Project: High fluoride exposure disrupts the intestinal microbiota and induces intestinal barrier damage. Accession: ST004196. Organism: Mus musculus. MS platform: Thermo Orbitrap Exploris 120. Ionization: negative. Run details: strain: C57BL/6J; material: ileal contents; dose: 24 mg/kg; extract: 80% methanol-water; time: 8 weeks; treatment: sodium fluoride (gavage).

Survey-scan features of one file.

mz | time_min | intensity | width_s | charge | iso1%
563.268 | 3.88 | 4.9e5 | 3 | - | -
553.653 | 3.88 | 4.2e5 | 2 | 2 | 89
335.023 | 3.88 | 3.3e6 | 4 | - | -
304.614 | 3.88 | 2.6e6 | 7 | 2 | 37
311.055 | 3.88 | 2.5e6 | 2 | 1 | 20
553.074 | 3.88 | 2.2e6 | 2 | 1 | 29
881.122 | 3.88 | 1.2e6 | 1 | 1 | 35
554.660 | 3.88 | 1.0e6 | 2 | 2 | 58
204.066 | 3.88 | 9.2e5 | 2 | - | -
898.346 | 3.88 | 9.0e5 | 2 | - | -
535.373 | 3.88 | 8.6e5 | 3 | - | -
488.159 | 3.88 | 8.4e5 | 2 | - | -
580.094 | 3.88 | 8.3e5 | 2 | - | -
526.277 | 3.89 | 2.1e6 | 3 | 1 | 26
577.119 | 3.89 | 1.4e6 | 3 | 1 | 35
348.147 | 3.89 | 1.1e6 | 3 | - | -
832.325 | 3.89 | 9.6e5 | 2 | 2 | 107
381.100 | 3.89 | 8.7e5 | 3 | - | -
838.915 | 3.89 | 8.1e5 | 4 | 2 | 72
776.149 | 3.89 | 7.8e5 | 1 | 2 | 125
399.166 | 3.89 | 5.7e5 | 2 | - | -
701.367 | 3.89 | 5.0e5 | 3 | - | -
505.096 | 3.89 | 4.2e5 | 2 | - | -
373.185 | 3.89 | 2.4e6 | 2 | 1 | 22
419.191 | 3.89 | 1.4e6 | 2 | 1 | 27
345.227 | 3.89 | 9.9e5 | 3 | - | -
353.066 | 3.89 | 6.1e5 | 2 | - | -
389.091 | 3.89 | 5.5e5 | 3 | - | -
350.005 | 3.90 | 7.5e5 | 7 | - | -
215.001 | 3.90 | 5.7e5 | 2 | - | -
429.212 | 3.90 | 5.3e5 | 2 | - | -
296.606 | 3.90 | 1.0e6 | 4 | - | -
934.356 | 3.90 | 9.6e5 | 1 | 2 | 89
73.372 | 3.90 | 8.5e5 | 2 | - | -
940.946 | 3.90 | 6.2e5 | 1 | - | -
334.141 | 3.90 | 6.2e5 | 5 | - | -
347.206 | 3.90 | 5.2e5 | 2 | - | -
659.329 | 3.90 | 4.7e5 | 3 | - | -
524.232 | 3.90 | 4.2e5 | 2 | - | -
469.265 | 3.91 | 2.0e6 | 1 | - | -
